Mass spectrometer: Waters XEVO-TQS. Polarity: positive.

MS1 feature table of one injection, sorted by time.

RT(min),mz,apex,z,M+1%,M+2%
18.65,258.879,8.5e6,-,-,-
18.65,260.928,8.1e6,-,-,-
18.65,766.348,7.8e6,-,-,-
18.65,259.328,7.5e6,-,-,-
18.65,188.952,7.4e6,-,-,-
18.65,725.502,7.2e6,-,-,-
18.65,216.616,6.9e6,-,-,-
18.65,215.143,6.2e6,-,-,-
18.65,215.207,6.1e6,-,-,-
18.66,765.067,2.0e7,-,-,-
18.66,765.131,2.0e7,-,-,-
18.66,765.003,1.8e7,-,-,-
18.66,764.875,1.4e7,-,-,-
18.66,765.643,1.4e7,-,-,-
18.66,765.836,1.2e7,-,-,-
18.66,765.771,1.1e7,-,-,-
18.66,764.811,1.1e7,-,-,-
18.66,765.963,1.1e7,-,-,-
18.66,766.092,1.0e7,-,-,-
18.66,766.284,9.4e6,-,-,-
18.66,751.175,9.2e6,-,-,-
18.66,751.111,8.9e6,-,-,-
18.66,751.303,8.8e6,-,-,-
18.66,258.815,8.5e6,-,-,-
18.66,751.367,7.9e6,-,-,-
18.66,155.075,7.2e6,-,-,-
18.66,750.855,6.8e6,-,-,-
18.66,189.080,6.6e6,-,-,-
18.66,189.208,6.0e6,-,-,-
18.68,765.451,1.8e7,-,-,-
18.68,765.515,1.8e7,-,-,-
18.68,751.239,8.8e6,-,-,-
18.68,286.926,6.7e6,-,-,-
18.68,273.159,6.6e6,-,-,-
18.68,303.126,6.4e6,-,-,-
18.68,294.674,6.0e6,-,-,-
18.70,295.058,8.3e6,-,-,-
18.70,192.090,6.7e6,-,-,-
18.70,251.003,6.1e6,-,-,-
18.70,286.990,5.5e6,-,-,-
18.71,285.197,7.8e6,-,-,-
18.71,190.681,7.4e6,-,-,-
18.71,285.133,6.8e6,-,-,-
18.71,193.178,6.5e6,-,-,-
18.71,206.946,6.3e6,-,-,-
18.71,175.824,6.2e6,-,-,-
18.71,312.987,5.6e6,-,-,-
18.73,149.248,8.2e6,-,-,-
18.73,259.263,7.7e6,-,-,-
18.73,189.848,7.3e6,-,-,-
18.73,294.802,7.0e6,-,-,-
18.73,155.011,6.8e6,-,-,-
18.73,133.109,6.7e6,-,-,-
18.73,248.954,6.5e6,-,-,-
18.75,132.853,5.8e6,-,-,-
18.76,193.114,8.4e6,-,-,-
18.76,279.562,6.6e6,-,-,-
18.76,284.877,6.6e6,-,-,-
18.76,630.046,5.9e6,-,-,-
18.76,278.089,5.6e6,-,-,-
18.76,217.320,5.5e6,-,-,-
18.76,172.814,5.2e6,-,-,-
18.78,242.871,7.7e6,-,-,-
18.78,242.999,7.3e6,-,-,-
18.78,244.728,6.9e6,-,-,-
18.78,286.798,6.4e6,-,-,-
18.78,240.885,5.9e6,-,-,-
18.78,205.409,5.9e6,-,-,-
18.78,295.314,5.8e6,-,-,-
18.78,242.678,5.8e6,-,-,-
18.78,263.170,5.7e6,-,-,-
18.78,233.970,5.6e6,-,-,-
18.78,275.080,5.2e6,-,-,-
18.78,300.885,5.0e6,-,-,-
18.80,258.751,8.3e6,-,-,-
18.80,173.583,7.3e6,-,-,-
18.80,234.034,6.5e6,-,-,-
18.80,261.120,6.5e6,-,-,-
18.80,244.151,6.3e6,-,-,-
18.80,286.734,5.9e6,-,-,-
18.80,207.138,5.8e6,-,-,-
18.80,182.740,5.5e6,-,-,-
18.80,260.224,5.1e6,-,-,-
18.80,240.821,5.1e6,-,-,-
18.81,248.890,6.3e6,-,-,-
18.81,269.125,6.2e6,-,-,-
18.81,231.088,6.0e6,-,-,-
18.81,235.250,6.0e6,-,-,-
18.81,277.705,5.8e6,-,-,-
18.81,135.863,5.7e6,-,-,-
18.81,277.641,5.4e6,-,-,-
18.83,245.048,8.2e6,-,-,-
18.83,189.080,6.8e6,-,-,-
18.83,149.055,6.4e6,-,-,-
18.83,328.995,6.3e6,-,-,-
18.83,235.186,6.0e6,-,-,-
18.83,173.006,5.8e6,-,-,-
18.83,240.950,5.5e6,-,-,-
18.85,234.930,6.6e6,-,-,-
18.85,355.184,5.8e6,-,-,-
18.85,235.058,5.7e6,-,-,-
18.85,312.923,5.6e6,-,-,-
18.85,233.714,5.3e6,-,-,-
18.85,242.743,5.2e6,-,-,-
18.86,285.069,7.1e6,-,-,-
18.86,279.946,6.8e6,-,-,-
18.86,203.104,5.9e6,-,-,-
18.86,190.169,5.7e6,-,-,-
18.86,132.981,4.6e6,-,-,-
18.88,234.802,7.6e6,-,-,-
18.88,176.913,6.8e6,-,-,-
18.88,234.866,6.5e6,-,-,-
18.88,217.064,6.1e6,-,-,-
18.88,234.738,5.8e6,-,-,-
18.88,190.809,5.7e6,-,-,-
18.88,313.179,5.3e6,-,-,-
18.88,233.842,5.0e6,-,-,-
18.90,215.143,6.6e6,-,-,-
18.90,135.735,6.6e6,-,-,-
18.90,244.920,6.6e6,-,-,-
18.90,136.311,5.9e6,-,-,-
18.90,338.856,5.2e6,-,-,-
18.90,146.750,4.8e6,-,-,-
18.90,337.127,4.5e6,-,-,-
18.91,261.249,6.4e6,-,-,-
18.91,146.942,5.6e6,-,-,-
18.91,260.160,5.2e6,-,-,-
18.91,94.940,5.2e6,-,-,-
18.91,189.912,5.1e6,-,-,-
18.91,280.203,5.1e6,-,-,-
18.91,176.208,5.1e6,-,-,-
18.91,133.173,4.9e6,-,-,-
18.91,138.617,4.5e6,-,-,-
18.93,313.115,7.1e6,-,-,-
18.93,292.945,6.9e6,-,-,-
18.93,135.927,5.9e6,-,-,-
18.93,258.815,5.5e6,-,-,-
18.93,512.179,5.2e6,-,-,-
18.93,327.138,4.6e6,-,-,-
18.93,216.104,4.6e6,-,-,-
18.93,259.392,4.6e6,-,-,-
18.93,215.911,4.5e6,-,-,-
18.95,320.927,4.5e6,-,-,-
18.95,337.063,4.5e6,-,-,-
18.95,327.202,4.3e6,-,-,-
18.96,329.187,4.0e6,-,-,-
18.98,355.056,5.7e6,-,-,-
18.98,301.205,5.6e6,-,-,-
18.98,378.811,5.0e6,-,-,-
18.98,232.689,4.8e6,-,-,-
18.98,310.938,4.4e6,-,-,-
18.98,353.007,4.1e6,-,-,-
18.98,383.101,4.1e6,-,-,-
19.00,165.065,5.9e6,-,-,-
19.00,428.881,4.3e6,-,-,-
19.01,294.674,6.3e6,-,-,-
19.01,245.112,5.8e6,-,-,-
19.01,353.135,4.9e6,-,-,-
19.01,246.841,4.8e6,-,-,-
19.01,313.051,4.5e6,-,-,-
19.03,58.499,9.8e6,-,-,-
19.03,285.261,6.5e6,-,-,-
19.03,83.028,4.9e6,-,-,-
19.03,280.075,3.9e6,-,-,-
19.03,245.240,3.8e6,-,-,-
19.05,370.999,4.8e6,-,-,-
19.05,217.897,4.5e6,-,-,-
19.05,260.032,3.7e6,-,-,-
19.07,268.036,4.8e6,-,-,-
19.07,260.736,4.5e6,-,-,-
19.08,312.795,5.6e6,-,-,-
19.08,234.034,4.9e6,-,-,-
19.08,164.937,4.6e6,-,-,-
19.08,231.088,4.4e6,-,-,-
19.08,313.179,4.0e6,-,-,-
19.08,218.665,3.8e6,-,-,-
19.10,59.395,2.0e7,-,-,-
19.10,147.006,4.8e6,-,-,-
19.10,55.873,4.6e6,-,-,-
19.10,313.307,4.3e6,-,-,-
19.10,485.160,4.0e6,-,-,-
19.10,60.036,3.7e6,-,-,-
19.12,118.508,5.2e6,-,-,-
19.12,455.132,4.6e6,-,-,-
19.12,56.001,4.5e6,-,-,-
19.12,326.882,4.5e6,-,-,-
19.12,261.185,4.4e6,-,-,-
19.12,56.193,4.3e6,-,-,-
19.12,249.146,3.9e6,-,-,-
19.12,353.263,3.8e6,-,-,-
19.12,326.818,3.8e6,-,-,-
19.13,216.680,4.6e6,-,-,-
19.13,303.190,4.3e6,-,-,-
19.13,232.561,3.9e6,-,-,-
19.15,174.735,4.0e6,-,-,-
19.15,339.176,4.0e6,-,-,-
19.15,234.098,4.0e6,-,-,-
19.15,280.010,4.0e6,-,-,-
19.17,285.197,5.5e6,-,-,-
19.17,294.802,5.1e6,-,-,-
19.17,301.269,4.5e6,-,-,-
19.17,244.728,4.3e6,-,-,-
19.17,241.270,4.3e6,-,-,-
19.17,95.004,4.2e6,-,-,-
19.17,235.314,4.1e6,-,-,-
19.17,60.228,4.1e6,-,-,-
19.17,395.074,4.1e6,-,-,-
19.17,94.940,4.0e6,-,-,-
19.17,287.182,3.7e6,-,-,-
19.17,241.142,3.7e6,-,-,-
19.17,327.266,3.6e6,-,-,-
19.17,240.821,3.6e6,-,-,-
19.18,292.881,5.5e6,-,-,-
19.18,204.769,5.2e6,-,-,-
19.18,630.751,4.6e6,-,-,-
19.18,353.199,4.5e6,-,-,-
19.18,214.823,4.3e6,-,-,-
19.18,163.208,4.2e6,-,-,-
19.18,191.257,4.1e6,-,-,-
19.18,287.118,4.0e6,-,-,-
19.18,173.967,3.9e6,-,-,-
19.18,215.015,3.9e6,-,-,-
19.18,336.679,3.5e6,-,-,-
19.20,234.162,5.5e6,-,-,-
19.20,336.999,5.2e6,-,-,-
19.20,234.866,5.1e6,-,-,-
19.20,148.863,4.9e6,-,-,-
19.20,233.265,4.8e6,-,-,-
19.20,326.946,4.4e6,-,-,-
19.20,353.007,4.3e6,-,-,-
19.20,95.260,4.2e6,-,-,-
19.20,363.251,4.2e6,-,-,-
19.20,191.129,3.9e6,-,-,-
19.20,280.075,3.5e6,-,-,-
19.20,174.095,3.4e6,-,-,-
19.22,242.743,5.1e6,-,-,-
19.22,148.799,5.0e6,-,-,-
19.22,232.625,4.8e6,-,-,-
19.22,284.813,4.7e6,-,-,-
19.22,139.770,4.6e6,-,-,-
19.22,233.970,4.4e6,-,-,-
19.22,455.004,4.1e6,-,-,-
19.22,472.995,3.5e6,-,-,-
19.23,338.984,5.2e6,-,-,-
19.23,148.991,4.4e6,-,-,-
19.23,275.080,4.4e6,-,-,-
19.23,207.074,4.1e6,-,-,-
19.23,174.799,3.9e6,-,-,-
19.23,337.191,3.9e6,-,-,-
19.23,312.987,3.3e6,-,-,-
19.25,82.708,5.4e6,-,-,-
19.25,190.809,5.3e6,-,-,-
19.25,279.818,4.5e6,-,-,-
19.25,207.203,4.3e6,-,-,-
19.25,630.174,4.1e6,-,-,-
19.25,82.644,4.0e6,-,-,-
19.25,274.824,3.3e6,-,-,-
19.27,215.079,5.6e6,-,-,-
19.27,165.065,5.3e6,-,-,-
19.27,353.135,4.9e6,-,-,-
19.27,275.016,4.2e6,-,-,-
19.27,204.833,3.9e6,-,-,-
19.27,162.952,3.9e6,-,-,-
19.27,148.927,3.6e6,-,-,-
19.27,352.943,3.5e6,-,-,-
19.28,242.871,5.0e6,-,-,-
19.28,285.069,5.0e6,-,-,-
19.28,268.933,4.9e6,-,-,-
19.28,329.059,4.5e6,-,-,-
19.28,356.976,4.2e6,-,-,-
19.28,280.010,4.0e6,-,-,-
19.28,268.997,3.6e6,-,-,-
19.28,249.018,3.4e6,-,-,-
19.28,328.931,3.3e6,-,-,-
19.30,190.873,5.3e6,-,-,-
19.30,310.874,4.9e6,-,-,-
19.30,83.220,4.5e6,-,-,-
19.30,269.125,4.3e6,-,-,-
19.30,200.927,4.0e6,-,-,-
19.30,354.992,3.9e6,-,-,-
19.32,337.063,4.6e6,-,-,-
19.32,275.144,4.5e6,-,-,-
19.32,216.744,4.3e6,-,-,-
19.32,235.250,3.8e6,-,-,-
19.32,328.995,3.7e6,-,-,-
19.32,132.725,3.7e6,-,-,-
19.33,216.616,5.0e6,-,-,-
19.33,294.738,4.1e6,-,-,-
19.33,95.132,4.0e6,-,-,-
19.33,190.681,4.0e6,-,-,-
19.33,215.271,3.9e6,-,-,-
19.33,183.124,3.9e6,-,-,-
19.33,83.028,3.8e6,-,-,-
19.33,190.040,3.7e6,-,-,-
19.33,100.192,3.7e6,-,-,-
19.33,183.188,3.4e6,-,-,-
19.33,189.016,3.4e6,-,-,-
19.33,55.937,3.4e6,-,-,-
19.35,138.937,6.1e6,-,-,-
19.35,140.026,4.5e6,-,-,-
19.35,190.745,4.3e6,-,-,-
19.35,100.128,4.0e6,-,-,-
19.35,175.888,4.0e6,-,-,-
19.35,365.044,3.8e6,-,-,-
19.35,56.193,3.8e6,-,-,-
19.35,308.761,3.7e6,-,-,-
19.35,119.020,3.6e6,-,-,-
19.35,383.165,3.5e6,-,-,-
19.37,293.329,5.7e6,-,-,-
19.37,242.678,5.6e6,-,-,-
19.37,277.577,5.6e6,-,-,-
19.37,245.112,5.0e6,-,-,-
19.37,215.143,4.1e6,-,-,-
19.37,287.054,4.0e6,-,-,-
19.37,299.092,4.0e6,-,-,-
19.37,284.685,4.0e6,-,-,-
19.37,220.010,3.9e6,-,-,-
19.37,268.869,3.9e6,-,-,-
19.38,135.159,6.1e6,-,-,-
19.38,173.903,5.1e6,-,-,-
19.38,279.754,3.9e6,-,-,-
19.38,293.393,3.9e6,-,-,-
19.38,147.070,3.5e6,-,-,-
19.40,191.257,4.9e6,-,-,-
19.40,280.138,4.7e6,-,-,-
19.40,153.026,4.5e6,-,-,-
19.40,174.863,3.7e6,-,-,-
19.40,56.065,3.5e6,-,-,-
19.40,321.183,3.2e6,-,-,-
19.42,284.109,7.6e6,-,-,-
19.42,174.991,4.5e6,-,-,-
19.42,269.061,3.7e6,-,-,-
19.43,283.916,8.1e6,-,-,-
19.43,283.981,8.0e6,-,-,-
19.43,135.031,5.4e6,-,-,-
19.43,284.493,4.9e6,-,-,-
19.43,280.203,4.8e6,-,-,-
19.43,153.282,4.8e6,-,-,-
19.43,364.916,3.3e6,-,-,-
19.45,152.322,2.0e7,-,-,-
19.45,134.902,9.3e6,-,-,-
19.45,134.967,9.2e6,-,-,-
19.45,284.301,7.6e6,-,-,-
19.45,152.770,6.1e6,-,-,-
19.45,135.287,5.7e6,-,-,-
19.45,134.774,5.5e6,-,-,-
19.45,134.710,5.4e6,-,-,-
19.45,135.351,5.2e6,-,-,-
19.45,135.095,5.0e6,-,-,-
19.45,284.621,4.8e6,-,-,-
19.45,215.015,4.6e6,-,-,-
19.45,174.159,4.6e6,-,-,-
19.45,134.582,4.6e6,-,-,-
19.45,149.120,4.2e6,-,-,-
19.45,139.706,3.9e6,-,-,-
19.45,94.940,3.9e6,-,-,-
19.45,175.312,3.8e6,-,-,-
19.45,241.014,3.8e6,-,-,-
19.45,311.002,3.7e6,-,-,-
19.45,353.135,3.5e6,-,-,-
19.45,363.059,3.2e6,-,-,-
19.47,151.553,2.0e7,-,-,-
19.47,152.386,1.6e7,-,-,-
19.47,152.450,1.1e7,-,-,-
19.47,284.173,9.0e6,-,-,-
19.47,152.514,7.9e6,-,-,-
19.47,283.788,6.9e6,-,-,-
19.47,283.660,6.8e6,-,-,-
19.47,283.724,6.1e6,-,-,-
19.47,152.962,6.1e6,-,-,-
19.47,153.218,5.1e6,-,-,-
19.47,310.810,4.7e6,-,-,-
19.47,242.999,4.3e6,-,-,-
19.47,152.578,3.8e6,-,-,-
19.47,192.922,3.6e6,-,-,-
19.47,119.148,3.4e6,-,-,-
19.47,94.876,3.3e6,-,-,-
19.48,153.090,5.4e6,-,-,-
19.48,152.834,5.4e6,-,-,-
19.48,327.074,4.3e6,-,-,-
19.48,173.839,4.1e6,-,-,-
19.48,100.064,3.9e6,-,-,-
19.48,293.457,3.7e6,-,-,-
19.48,173.006,3.4e6,-,-,-
19.50,283.852,7.2e6,-,-,-
19.50,134.838,5.9e6,-,-,-
19.50,152.898,5.7e6,-,-,-
19.50,393.089,5.5e6,-,-,-
19.50,283.596,5.2e6,-,-,-
19.50,243.127,4.6e6,-,-,-
19.50,284.877,4.2e6,-,-,-
19.50,191.193,4.1e6,-,-,-
19.50,275.208,4.0e6,-,-,-
19.50,149.312,3.7e6,-,-,-
19.50,600.020,3.6e6,-,-,-
19.52,135.223,5.4e6,-,-,-
19.52,313.243,4.5e6,-,-,-
19.52,95.068,4.2e6,-,-,-
19.52,301.269,3.8e6,-,-,-
19.52,279.882,3.6e6,-,-,-
